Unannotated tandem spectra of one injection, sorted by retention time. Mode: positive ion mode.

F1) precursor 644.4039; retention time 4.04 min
[88.0458, 6] [89.0586, 6] [103.0744, 6] [116.0721, 6] [132.0074, 6] [143.1109, 7] [147.0990, 10] [158.0909, 6] [213.1081, 6] [243.1509, 5] [337.2304, 5] [379.8326, 5] [399.8557, 8] [526.1827, 5] [551.0862, 7] [556.5884, 9] [641.2789, 9] [644.4037, 100]

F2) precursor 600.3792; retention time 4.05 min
[82.9464, 4] [117.0871, 4] [130.0929, 6] [133.0856, 4] [155.0938, 5] [219.1924, 4] [263.1870, 5] [287.2733, 5] [288.9193, 5] [298.1356, 6] [312.1979, 8] [370.3228, 4] [554.0524, 5] [556.3368, 4] [577.9216, 6] [579.3752, 4] [597.3503, 11] [600.3774, 100]

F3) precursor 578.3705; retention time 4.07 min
[89.0621, 7] [103.0739, 7] [117.0902, 4] [147.1020, 15] [148.1039, 6] [175.1501, 6] [177.1179, 3] [226.9564, 4] [256.8297, 4] [265.1655, 4] [325.1916, 4] [335.7541, 4] [395.9016, 4] [400.1289, 4] [493.9372, 5] [518.8954, 4] [575.3479, 7] [578.3629, 100]

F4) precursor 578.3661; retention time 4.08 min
[89.0587, 7] [90.0626, 5] [103.0744, 7] [133.0851, 7] [147.1005, 8] [161.1189, 3] [174.1264, 3] [220.8791, 3] [246.8760, 4] [268.1611, 3] [318.8264, 3] [325.2173, 4] [335.9240, 3] [351.2494, 4] [458.3990, 4] [500.3300, 4] [576.3932, 3] [578.3628, 100]

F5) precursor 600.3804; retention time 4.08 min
[89.0583, 25] [103.0739, 15] [131.9215, 8] [133.0845, 11] [191.1214, 19] [205.2031, 12] [319.1670, 8] [363.1632, 8] [393.1822, 8] [409.1333, 10] [432.7529, 8] [486.2184, 10] [488.7959, 9] [545.2717, 9] [563.3629, 8] [582.3480, 9] [589.3813, 8] [600.3727, 100]

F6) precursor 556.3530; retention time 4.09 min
[89.0576, 9] [103.0769, 6] [133.0877, 11] [139.1096, 4] [161.1201, 7] [177.1165, 5] [178.0004, 5] [191.1262, 4] [216.1300, 5] [246.9998, 5] [295.2225, 4] [307.1966, 5] [337.1754, 5] [390.7552, 6] [391.2318, 6] [464.9474, 4] [514.1647, 4] [556.3485, 100]

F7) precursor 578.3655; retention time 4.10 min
[103.0746, 8] [133.0911, 5] [147.1044, 7] [177.1053, 6] [186.1343, 5] [260.1550, 5] [309.1911, 6] [377.2121, 5] [381.2001, 5] [435.1165, 6] [473.4896, 7] [474.1438, 5] [485.0354, 7] [500.9472, 5] [538.3190, 4] [575.3439, 4] [576.3949, 4] [578.3608, 100]

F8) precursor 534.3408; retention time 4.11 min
[103.0750, 9] [161.1157, 6] [177.1156, 7] [186.1169, 6] [217.1950, 8] [274.1629, 7] [353.0797, 6] [412.2117, 7] [431.2414, 7] [432.2428, 7] [435.2503, 6] [486.3079, 8] [495.2233, 16] [516.3248, 7] [520.7803, 7] [530.3521, 6] [531.2318, 7] [534.3342, 100]

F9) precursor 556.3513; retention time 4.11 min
[77.0594, 8] [101.0963, 7] [117.0917, 9] [121.0276, 6] [128.9522, 6] [175.1330, 7] [182.1238, 8] [190.1220, 8] [222.1357, 6] [230.1439, 8] [278.1845, 7] [286.0478, 7] [328.1576, 7] [355.1948, 6] [450.8589, 6] [507.3164, 6] [553.8625, 6] [556.3519, 100]

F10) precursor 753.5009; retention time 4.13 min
[80.9457, 7] [158.0936, 8] [356.1921, 11] [359.2784, 8] [412.1298, 11] [422.8778, 10] [449.0973, 8] [474.8022, 13] [489.2050, 9] [505.1613, 8] [510.8113, 7] [513.2212, 8] [563.2091, 7] [610.8486, 7] [716.3573, 9] [729.9691, 8] [751.5020, 8] [753.4974, 100]

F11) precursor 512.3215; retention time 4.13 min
[101.0612, 10] [145.1225, 6] [154.1203, 9] [161.0237, 13] [175.1082, 8] [186.1361, 9] [206.1484, 7] [309.7920, 6] [335.2906, 16] [413.2378, 9] [415.2911, 9] [431.2365, 8] [454.8258, 7] [457.2376, 10] [467.2538, 8] [510.7863, 10] [510.8091, 9] [512.3193, 100]

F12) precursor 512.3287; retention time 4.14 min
[104.0713, 13] [133.0897, 10] [145.0810, 13] [173.1710, 10] [174.9622, 13] [217.0296, 21] [228.9828, 11] [335.3056, 14] [337.0052, 10] [384.9477, 11] [425.0776, 10] [431.2447, 10] [473.2613, 20] [487.1652, 11] [509.3150, 12] [510.2716, 12] [510.3266, 14] [512.3259, 100]

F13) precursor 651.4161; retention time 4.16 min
[89.0600, 7] [133.0859, 8] [133.9826, 8] [205.1417, 10] [253.1480, 10] [279.1805, 8] [303.2035, 10] [330.8722, 8] [506.1885, 8] [508.8624, 8] [511.3314, 9] [535.3463, 12] [559.1736, 8] [569.8506, 8] [606.1313, 10] [607.0358, 8] [613.1490, 12] [651.4084, 100]

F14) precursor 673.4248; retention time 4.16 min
[101.0959, 7] [131.9309, 7] [160.0640, 8] [161.1085, 6] [177.1088, 9] [201.1283, 7] [203.1258, 8] [241.1331, 7] [249.1618, 8] [339.2424, 9] [409.1635, 5] [427.3007, 6] [533.2469, 6] [583.2125, 5] [630.9659, 6] [652.3843, 5] [670.9242, 13] [673.4285, 100]

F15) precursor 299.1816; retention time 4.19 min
[125.0990, 8] [130.0690, 7] [141.1297, 8] [143.0571, 13] [163.1157, 8] [194.9550, 6] [233.2262, 6] [245.1448, 8] [253.1810, 17] [254.1737, 5] [255.1130, 8] [263.1928, 8] [284.3091, 6] [299.1799, 100]

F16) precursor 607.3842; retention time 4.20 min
[87.0807, 3] [115.0786, 3] [133.0841, 4] [147.0986, 4] [169.1116, 3] [177.1130, 3] [186.1205, 3] [189.1097, 6] [191.1259, 4] [245.1487, 4] [249.1734, 5] [333.0265, 3] [542.3115, 3] [547.1199, 4] [563.1093, 4] [571.3676, 3] [605.3925, 9] [607.3853, 100]

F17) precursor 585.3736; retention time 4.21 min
[87.0797, 8] [102.0670, 7] [131.0574, 6] [133.0873, 8] [134.9953, 6] [145.1203, 6] [158.0943, 6] [299.1406, 23] [426.8778, 6] [429.2704, 8] [472.3239, 6] [479.1956, 10] [497.1830, 11] [522.2761, 6] [564.6891, 7] [567.3655, 6] [569.2916, 6] [585.3752, 100]

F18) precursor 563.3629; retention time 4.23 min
[85.0631, 5] [103.0739, 18] [131.0981, 5] [147.1050, 10] [195.1270, 7] [238.1306, 5] [246.8811, 5] [343.1755, 5] [363.0159, 5] [425.1212, 5] [431.2269, 5] [463.7052, 8] [473.2041, 10] [499.1457, 6] [507.2398, 10] [540.0328, 5] [561.2257, 5] [563.3577, 100]

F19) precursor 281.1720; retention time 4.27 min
[86.0924, 8] [143.1045, 11] [149.0559, 6] [223.1359, 18] [234.8789, 6] [258.9599, 12] [265.1419, 11] [275.1433, 5] [281.1733, 100]

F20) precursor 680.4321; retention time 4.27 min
[101.1001, 6] [103.0755, 9] [161.1131, 4] [166.1042, 5] [219.1606, 5] [226.9657, 4] [235.1539, 4] [245.1690, 4] [352.2600, 4] [382.7400, 5] [404.8441, 5] [469.1026, 4] [533.1805, 4] [563.0015, 4] [579.0110, 4] [609.3493, 4] [678.4470, 5] [680.4260, 100]

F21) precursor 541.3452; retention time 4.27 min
[87.0589, 8] [89.0590, 16] [103.0727, 8] [147.1013, 14] [177.1085, 8] [181.0027, 6] [184.0644, 8] [226.8817, 11] [264.3175, 9] [295.0703, 9] [336.9635, 6] [445.2116, 15] [451.1200, 6] [463.1887, 8] [486.1778, 9] [524.3341, 8] [538.8293, 8] [541.3411, 100]

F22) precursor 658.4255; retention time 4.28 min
[87.0423, 11] [128.1075, 12] [133.0867, 8] [145.1185, 7] [161.1081, 9] [199.0975, 13] [216.9272, 7] [219.1195, 10] [270.0977, 7] [416.8043, 11] [462.8701, 8] [464.2767, 11] [510.2223, 7] [548.2402, 9] [556.7142, 8] [598.1165, 15] [625.3717, 8] [658.4221, 100]

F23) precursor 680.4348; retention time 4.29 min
[80.9471, 8] [101.0614, 8] [133.0852, 8] [147.0980, 10] [217.0645, 7] [366.8366, 8] [493.3107, 10] [520.6906, 8] [540.2911, 7] [542.7753, 8] [554.7451, 10] [596.7779, 7] [647.6129, 9] [652.3741, 9] [653.8913, 8] [654.9636, 9] [678.4474, 8] [680.4335, 100]

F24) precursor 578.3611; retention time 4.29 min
[83.0205, 9] [89.0588, 7] [133.0852, 15] [147.1012, 12] [159.1402, 8] [303.1853, 9] [329.1545, 7] [338.7791, 7] [365.3479, 8] [449.2218, 7] [459.2585, 7] [470.7941, 7] [517.8563, 8] [518.3234, 10] [519.0722, 8] [527.8576, 8] [575.8662, 7] [578.3616, 100]

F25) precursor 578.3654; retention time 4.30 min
[103.0745, 6] [104.1054, 5] [133.0838, 5] [155.0077, 5] [159.1358, 6] [160.1415, 6] [167.9820, 6] [219.1588, 7] [237.1118, 6] [281.1870, 6] [317.2069, 5] [459.2516, 5] [518.3315, 9] [527.1573, 6] [531.2062, 5] [541.8356, 6] [563.3277, 5] [578.3609, 100]

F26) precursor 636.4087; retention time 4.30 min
[80.9486, 6] [89.0584, 16] [117.0487, 6] [133.0830, 9] [147.1034, 9] [149.1142, 8] [161.1149, 6] [165.1015, 8] [191.1380, 6] [194.1182, 9] [255.1544, 6] [333.2190, 7] [449.2551, 7] [521.0690, 6] [579.3731, 7] [581.0905, 7] [603.2482, 7] [636.4037, 100]

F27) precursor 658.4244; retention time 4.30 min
[89.0598, 17] [135.0079, 6] [147.1006, 9] [198.1380, 5] [233.1609, 7] [239.2285, 4] [243.1732, 6] [260.9355, 5] [313.2804, 4] [316.9933, 5] [320.7766, 5] [347.2230, 6] [451.1481, 7] [555.0786, 4] [623.4064, 4] [637.6483, 5] [655.3940, 5] [658.4152, 100]

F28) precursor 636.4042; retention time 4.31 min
[101.0593, 7] [134.0842, 6] [164.1182, 8] [205.1229, 8] [231.1382, 7] [281.1916, 10] [285.9886, 6] [312.9392, 6] [327.2191, 6] [455.6912, 8] [463.3386, 6] [499.2481, 9] [579.2538, 7] [600.3942, 6] [626.9220, 6] [633.3962, 8] [633.9414, 6] [636.4020, 100]

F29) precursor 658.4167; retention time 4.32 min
[133.0869, 8] [145.1219, 6] [208.9501, 6] [254.8382, 7] [307.2048, 5] [321.2334, 5] [324.1795, 5] [336.2493, 6] [414.7842, 7] [417.2642, 8] [485.3321, 5] [555.0198, 7] [570.2701, 6] [582.3135, 7] [590.1596, 7] [622.3854, 9] [627.4084, 5] [658.4167, 100]

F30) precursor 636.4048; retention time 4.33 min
[87.0547, 5] [115.1125, 4] [162.0753, 5] [191.1317, 5] [200.1019, 5] [202.1151, 6] [293.0034, 4] [313.2784, 6] [412.7570, 6] [427.2904, 5] [498.2552, 8] [518.9833, 7] [613.6951, 6] [633.3260, 5] [633.8885, 5] [634.3127, 6] [634.9033, 6] [636.4048, 100]

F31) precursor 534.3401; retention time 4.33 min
[133.0852, 10] [147.0606, 10] [311.2041, 7] [335.2474, 7] [336.8802, 7] [357.2089, 8] [370.7614, 9] [389.2610, 8] [401.2318, 7] [409.2053, 10] [441.3109, 8] [449.1939, 7] [463.1898, 7] [470.9231, 8] [473.9802, 7] [530.4308, 7] [532.2689, 9] [534.3406, 100]

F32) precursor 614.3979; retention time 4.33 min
[87.0446, 51] [89.0613, 59] [101.0591, 100] [147.1028, 62] [161.1221, 98] [165.0999, 70] [191.1289, 70] [221.1485, 83] [221.2213, 68] [296.1663, 72] [299.0122, 60] [337.2354, 57] [414.2656, 64] [481.0981, 64] [490.1528, 70] [571.9454, 51] [578.8762, 60] [593.3513, 70]

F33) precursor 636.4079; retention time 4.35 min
[81.0323, 18] [103.0734, 12] [175.0925, 17] [224.8161, 11] [235.1478, 13] [362.1452, 12] [413.1277, 12] [432.7600, 15] [449.2534, 11] [459.2446, 21] [461.2634, 15] [474.7449, 12] [518.3271, 39] [561.9537, 12] [591.2916, 12] [593.2569, 21] [634.2371, 14] [636.4048, 100]

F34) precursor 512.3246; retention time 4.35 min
[89.0574, 9] [103.0735, 8] [140.0660, 8] [146.0334, 9] [147.1022, 10] [202.9657, 10] [239.9565, 8] [262.1744, 8] [281.6910, 8] [287.1593, 9] [313.2728, 9] [363.2120, 12] [419.1832, 8] [469.1855, 9] [474.2076, 10] [509.9889, 17] [510.6789, 14] [512.3236, 100]

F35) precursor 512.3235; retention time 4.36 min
[89.0593, 12] [104.1095, 6] [133.0851, 11] [147.0668, 6] [147.0990, 6] [159.1423, 7] [178.9951, 7] [231.1613, 6] [356.8992, 7] [385.2151, 6] [456.2228, 7] [459.2561, 7] [460.7363, 7] [461.2658, 7] [465.2049, 7] [473.1767, 6] [509.9803, 12] [512.3276, 100]

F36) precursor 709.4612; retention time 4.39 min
[86.0953, 9] [103.0632, 9] [135.0037, 13] [216.1336, 12] [240.9615, 12] [243.1174, 9] [265.1644, 10] [318.6984, 9] [358.8576, 10] [371.1562, 11] [532.3174, 9] [535.2002, 9] [611.6849, 10] [637.8923, 9] [648.7596, 10] [651.8672, 10] [698.4638, 8] [709.4523, 100]

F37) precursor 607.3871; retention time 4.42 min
[87.0851, 5] [88.0456, 5] [89.0603, 18] [131.0710, 11] [133.0862, 7] [210.1422, 6] [281.7001, 10] [289.2576, 6] [315.0031, 5] [327.1862, 10] [404.8950, 6] [439.1698, 5] [493.1141, 5] [508.1557, 7] [589.0380, 6] [604.3749, 13] [605.4197, 9] [607.3806, 100]

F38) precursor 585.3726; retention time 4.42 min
[158.0913, 7] [210.8450, 5] [249.1561, 6] [254.0842, 6] [271.0317, 5] [298.1239, 5] [398.4776, 7] [463.0551, 5] [524.1466, 5] [545.2869, 5] [549.3208, 7] [582.3394, 9] [583.0165, 5] [583.2540, 6] [583.2855, 6] [583.3557, 13] [583.4072, 7] [585.3726, 100]

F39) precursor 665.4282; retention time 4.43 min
[89.0592, 11] [90.0597, 15] [133.0907, 17] [176.1311, 16] [205.1469, 11] [208.1237, 12] [223.1471, 13] [259.1538, 15] [274.1060, 14] [319.1430, 10] [326.9120, 14] [395.3344, 10] [489.2601, 11] [546.7691, 11] [622.0228, 12] [641.0137, 11] [662.9146, 11] [665.4260, 100]

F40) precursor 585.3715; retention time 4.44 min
[83.0208, 9] [89.0590, 8] [129.0902, 6] [191.1254, 7] [297.1268, 7] [303.0927, 7] [341.0999, 7] [445.9602, 6] [459.2371, 6] [484.4627, 8] [488.2681, 7] [495.2038, 9] [543.1837, 6] [574.8945, 7] [582.8439, 6] [583.2554, 7] [583.6885, 6] [585.3750, 100]

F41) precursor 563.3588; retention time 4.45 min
[145.1228, 7] [179.1030, 6] [189.1490, 7] [288.9167, 5] [293.2140, 8] [344.8374, 5] [370.7054, 6] [394.8644, 6] [396.0580, 5] [426.8244, 6] [467.1970, 6] [467.2981, 7] [469.1347, 5] [482.1163, 5] [500.8102, 6] [507.3823, 5] [526.2678, 5] [563.3576, 100]

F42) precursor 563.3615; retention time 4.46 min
[87.0792, 6] [89.0577, 4] [148.0977, 4] [177.1147, 8] [265.9960, 4] [269.8595, 5] [280.1180, 4] [282.2732, 4] [293.2147, 6] [334.8681, 6] [362.1901, 4] [372.8179, 5] [441.9153, 6] [518.0933, 4] [543.2843, 4] [558.7054, 5] [560.3443, 5] [563.3559, 100]

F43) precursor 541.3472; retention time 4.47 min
[86.0949, 6] [115.0720, 5] [116.0854, 7] [121.1017, 7] [135.1003, 6] [159.1318, 5] [217.1763, 5] [234.0188, 6] [253.1570, 6] [291.1732, 7] [459.8251, 6] [463.2845, 6] [484.0598, 5] [499.2887, 5] [501.0695, 5] [503.2577, 5] [516.9042, 7] [541.3463, 100]

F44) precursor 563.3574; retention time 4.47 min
[133.0841, 6] [193.1399, 7] [208.1352, 8] [230.8366, 5] [254.8272, 9] [255.1579, 6] [282.2779, 5] [307.2103, 6] [326.8656, 14] [335.2159, 15] [385.0352, 6] [435.1782, 7] [449.9352, 7] [457.2086, 9] [521.8276, 5] [524.8105, 9] [536.9518, 7] [563.3611, 100]

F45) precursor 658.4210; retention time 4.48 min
[87.0467, 6] [133.0865, 5] [146.1239, 4] [172.1085, 6] [205.1380, 4] [209.1282, 5] [272.8781, 4] [281.1626, 6] [313.8643, 4] [487.0576, 5] [493.0977, 5] [546.9667, 5] [581.2406, 5] [600.0805, 5] [621.4036, 8] [628.5273, 5] [629.1218, 4] [658.4188, 100]

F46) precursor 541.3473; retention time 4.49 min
[104.1090, 100] [133.0861, 89] [135.0047, 41] [200.9531, 61] [205.1427, 40] [245.1853, 56] [275.1093, 47] [293.2076, 51] [341.2316, 41] [373.2398, 43] [378.8097, 56] [388.9096, 51] [412.3249, 79] [431.2746, 60] [486.2402, 43] [498.6742, 41] [516.8491, 57] [538.8811, 67]

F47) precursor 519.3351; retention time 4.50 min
[97.1027, 8] [104.1065, 19] [159.1379, 7] [184.0721, 19] [186.1260, 9] [231.2132, 7] [235.0738, 8] [320.9441, 8] [327.1804, 9] [331.8796, 9] [417.0084, 9] [467.1309, 9] [474.9773, 8] [486.2830, 7] [504.3349, 10] [516.3353, 11] [517.8184, 11] [519.3297, 100]

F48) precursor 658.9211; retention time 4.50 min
[133.0845, 8] [163.0737, 12] [179.1224, 8] [193.1177, 11] [208.1387, 9] [230.1461, 11] [235.1510, 8] [319.2246, 8] [323.2159, 9] [332.2157, 19] [343.1360, 11] [543.3054, 7] [601.0311, 8] [610.7546, 8] [621.9152, 10] [656.4128, 15] [656.9308, 8] [658.9200, 100]

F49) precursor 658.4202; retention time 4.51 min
[137.0959, 8] [158.9615, 8] [177.1246, 9] [191.1273, 12] [201.1233, 9] [230.1499, 9] [238.1401, 11] [249.1683, 8] [252.1669, 9] [296.1870, 8] [317.2200, 13] [389.9327, 9] [612.7164, 8] [634.0731, 8] [637.8829, 11] [655.9426, 13] [656.6116, 10] [658.4146, 100]

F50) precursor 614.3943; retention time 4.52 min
[87.0840, 10] [89.0567, 17] [115.1166, 7] [140.0919, 11] [145.1244, 9] [177.1132, 10] [202.0839, 7] [224.1363, 9] [252.1624, 7] [293.1907, 7] [296.3391, 7] [321.2481, 11] [408.8036, 7] [493.7603, 8] [510.1093, 8] [582.2349, 7] [600.1665, 7] [614.3969, 100]

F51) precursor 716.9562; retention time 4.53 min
[89.0602, 10] [101.0596, 11] [103.0725, 18] [201.1326, 12] [343.2103, 12] [373.0854, 9] [424.8083, 10] [463.2864, 10] [468.0787, 16] [470.0217, 11] [485.2544, 9] [525.0829, 15] [601.8351, 13] [625.2787, 11] [656.6802, 10] [710.0881, 14] [714.2125, 10] [716.9535, 100]

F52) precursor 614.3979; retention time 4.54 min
[147.1002, 14] [189.0883, 6] [219.1597, 6] [259.1720, 8] [267.1848, 7] [280.9069, 6] [288.1262, 6] [295.1398, 7] [309.2397, 6] [357.1509, 6] [425.1081, 6] [508.3093, 6] [569.6581, 7] [607.7006, 8] [611.3693, 7] [611.8982, 11] [612.0927, 6] [614.3887, 100]

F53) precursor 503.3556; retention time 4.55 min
[89.0600, 6] [201.9506, 7] [226.1452, 7] [259.1730, 7] [302.8616, 5] [313.1662, 8] [315.1856, 8] [315.2312, 7] [356.0813, 6] [371.2539, 5] [427.1085, 5] [443.1060, 7] [443.3022, 6] [459.1861, 6] [459.2528, 7] [478.0080, 9] [500.3123, 7] [503.3542, 100]

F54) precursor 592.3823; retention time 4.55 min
[101.0981, 8] [103.0762, 9] [145.1234, 13] [147.1017, 7] [207.1346, 9] [221.9108, 8] [301.1570, 13] [311.1579, 9] [321.2346, 7] [434.7844, 9] [447.2993, 7] [471.0105, 9] [492.9863, 8] [523.3245, 9] [526.9760, 7] [532.8345, 7] [589.3668, 9] [592.3821, 100]

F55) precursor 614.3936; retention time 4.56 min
[81.0304, 4] [82.9484, 5] [89.0603, 7] [125.0191, 6] [146.1230, 4] [161.1152, 4] [167.0518, 5] [253.1301, 4] [271.1153, 4] [288.6938, 4] [303.2119, 6] [539.3145, 6] [589.3724, 4] [594.7167, 5] [611.2364, 4] [611.9191, 10] [612.3739, 6] [614.3909, 100]

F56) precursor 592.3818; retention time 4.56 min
[83.0207, 6] [89.0602, 22] [154.1122, 11] [159.1368, 7] [230.9292, 7] [234.1739, 6] [236.9341, 7] [247.1437, 7] [280.2329, 6] [299.1344, 7] [307.1125, 6] [345.2286, 6] [404.0834, 5] [473.3566, 9] [493.2999, 9] [517.3370, 7] [562.3163, 9] [592.3766, 100]

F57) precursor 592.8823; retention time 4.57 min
[101.0599, 14] [107.0627, 7] [115.0977, 9] [115.1140, 8] [131.0686, 9] [138.0961, 8] [171.1053, 9] [180.0997, 8] [201.1251, 11] [201.1429, 9] [203.1647, 8] [257.1368, 7] [466.2481, 10] [536.3266, 8] [549.0212, 7] [571.3368, 7] [590.8741, 10] [592.8828, 100]

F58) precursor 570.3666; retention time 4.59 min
[103.0770, 4] [145.1240, 4] [173.0741, 4] [177.1140, 5] [188.1239, 6] [191.1319, 4] [196.1385, 4] [197.1921, 4] [240.1106, 6] [303.0372, 4] [321.6901, 4] [337.0989, 3] [397.1013, 4] [496.0905, 4] [547.3572, 4] [567.3104, 4] [568.3376, 5] [570.3661, 100]

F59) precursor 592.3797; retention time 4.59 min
[101.0957, 10] [143.0718, 7] [147.1063, 13] [173.1147, 7] [206.1337, 10] [217.1802, 12] [246.9909, 7] [251.0903, 10] [369.1402, 6] [420.9234, 8] [437.1982, 7] [457.1585, 7] [507.7240, 7] [526.0447, 8] [553.3229, 8] [557.3354, 8] [590.4152, 9] [592.3804, 100]

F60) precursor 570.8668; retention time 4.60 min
[103.0742, 15] [133.0873, 21] [164.9183, 12] [186.1274, 16] [201.1107, 20] [215.1281, 12] [270.9798, 14] [309.1555, 16] [407.3064, 19] [431.8147, 12] [442.2333, 13] [486.5332, 13] [535.4010, 18] [539.2613, 13] [568.3673, 14] [568.6957, 14] [569.3586, 13] [570.8741, 100]

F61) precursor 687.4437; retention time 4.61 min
[89.0599, 15] [134.0901, 9] [165.0998, 8] [177.1050, 8] [179.1202, 8] [196.8630, 7] [215.0602, 7] [383.1946, 11] [469.1028, 7] [477.3091, 7] [505.1041, 7] [593.3284, 7] [599.0104, 7] [609.3566, 8] [625.5782, 8] [650.4131, 9] [685.3365, 8] [687.4373, 100]

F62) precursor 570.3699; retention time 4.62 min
[83.0834, 7] [127.0748, 7] [145.1251, 6] [152.9259, 6] [173.1494, 6] [177.1146, 8] [189.1448, 6] [239.1762, 7] [331.3083, 7] [424.2476, 7] [432.2766, 6] [528.2869, 6] [529.3305, 10] [555.3224, 6] [567.3658, 7] [568.3337, 10] [568.3850, 7] [570.3637, 100]

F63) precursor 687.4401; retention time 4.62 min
[103.0717, 20] [159.1425, 12] [192.1339, 12] [192.9469, 14] [222.1537, 21] [258.9032, 12] [296.8817, 14] [321.2205, 14] [333.0901, 13] [445.3023, 12] [469.8848, 11] [531.2980, 12] [581.6552, 13] [602.4670, 13] [602.9304, 12] [616.3671, 14] [684.4020, 13] [687.4431, 100]

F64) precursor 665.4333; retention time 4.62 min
[101.0931, 22] [128.9509, 11] [177.1113, 16] [181.0531, 11] [205.1385, 10] [211.0846, 10] [318.2051, 19] [365.8742, 9] [382.9373, 9] [385.1753, 16] [385.2477, 13] [429.2378, 10] [487.2941, 13] [490.1466, 10] [616.1275, 10] [628.4233, 12] [662.9442, 10] [665.4282, 100]

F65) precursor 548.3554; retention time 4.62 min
[116.0812, 62] [147.0994, 66] [272.1729, 48] [302.1693, 96] [323.0796, 64] [353.2263, 56] [356.9650, 64] [395.1754, 86] [419.2519, 56] [427.2774, 46] [465.6747, 84] [473.3935, 42] [489.0979, 44] [505.0728, 46] [505.1138, 52] [513.3494, 80] [526.3068, 48] [531.3044, 100]

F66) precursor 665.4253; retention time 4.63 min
[83.0833, 5] [87.0465, 6] [147.1001, 8] [159.1367, 6] [178.1147, 6] [189.1424, 4] [198.1379, 5] [203.1671, 4] [215.1333, 6] [259.1487, 6] [323.1445, 6] [325.1855, 6] [334.8470, 5] [372.1516, 5] [417.3787, 5] [622.0223, 12] [628.4093, 5] [665.4255, 100]

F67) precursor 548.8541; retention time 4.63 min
[117.0938, 23] [147.0897, 15] [185.1026, 20] [205.1423, 24] [213.1354, 19] [219.1637, 22] [237.1640, 18] [301.7935, 23] [308.7573, 16] [309.1271, 24] [320.8047, 19] [459.2972, 16] [528.8031, 21] [542.9503, 17] [545.2512, 16] [546.3540, 17] [547.3475, 28] [548.8615, 100]

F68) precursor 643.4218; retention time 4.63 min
[96.0768, 6] [103.0739, 16] [133.0826, 8] [159.1438, 12] [161.1021, 6] [201.1304, 10] [244.8428, 7] [270.1035, 6] [343.1293, 6] [363.2725, 7] [391.3055, 6] [414.7168, 6] [448.2984, 9] [529.3524, 7] [572.9779, 7] [623.2368, 7] [640.9390, 9] [643.4149, 100]

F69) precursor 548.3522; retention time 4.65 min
[90.0579, 16] [145.0858, 13] [153.0710, 8] [159.0982, 10] [233.1747, 10] [298.8502, 12] [385.1457, 12] [416.1985, 10] [423.3038, 12] [447.2373, 10] [484.7537, 9] [487.2657, 11] [509.2422, 9] [514.2545, 9] [519.8322, 12] [545.3427, 29] [545.4158, 14] [548.3520, 100]

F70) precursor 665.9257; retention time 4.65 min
[103.0758, 18] [133.0821, 17] [159.1418, 12] [160.1354, 19] [191.1267, 11] [203.1588, 14] [242.0315, 12] [319.2263, 13] [325.1347, 14] [335.2259, 15] [449.2195, 12] [532.2121, 15] [611.4568, 12] [622.0631, 16] [663.4059, 16] [663.9633, 15] [664.4099, 21] [665.9323, 100]

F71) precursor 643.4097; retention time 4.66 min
[80.9457, 5] [116.0825, 5] [146.1313, 5] [189.1458, 5] [214.1094, 4] [286.9841, 5] [361.1363, 6] [391.2989, 4] [454.9758, 5] [465.2437, 5] [469.3327, 8] [526.3288, 5] [575.9230, 6] [598.9130, 5] [632.4195, 6] [639.8751, 5] [640.0485, 5] [643.4106, 100]

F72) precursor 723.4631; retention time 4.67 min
[117.0522, 8] [147.0969, 13] [150.0938, 9] [196.8702, 11] [252.1605, 12] [288.1929, 10] [307.7293, 13] [315.1775, 8] [323.0710, 10] [325.1953, 10] [334.1027, 8] [421.3179, 11] [451.0584, 10] [495.2378, 9] [606.2814, 12] [644.6865, 10] [721.3808, 9] [723.4659, 100]

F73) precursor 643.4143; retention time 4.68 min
[102.0990, 5] [140.0943, 6] [145.1228, 5] [160.1088, 7] [309.8358, 9] [355.1855, 5] [391.2200, 5] [432.3105, 5] [433.2837, 6] [435.3131, 7] [586.9561, 6] [602.3637, 5] [605.3159, 5] [607.3123, 5] [622.4139, 7] [625.1372, 5] [640.9214, 5] [643.4114, 100]

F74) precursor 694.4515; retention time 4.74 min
[131.1034, 7] [147.1009, 9] [208.1318, 9] [260.1593, 8] [306.1100, 9] [312.2042, 6] [323.2612, 10] [347.2024, 8] [411.1609, 7] [412.1771, 7] [415.2609, 10] [457.0723, 6] [520.2799, 8] [550.3178, 11] [675.5272, 10] [691.9561, 9] [692.3387, 8] [694.4442, 100]

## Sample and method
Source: Homo sapiens
Acquired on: maXis
Study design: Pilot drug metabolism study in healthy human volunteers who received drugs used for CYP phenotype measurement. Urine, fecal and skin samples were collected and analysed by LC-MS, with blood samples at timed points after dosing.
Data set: DrugMetabolism
Repository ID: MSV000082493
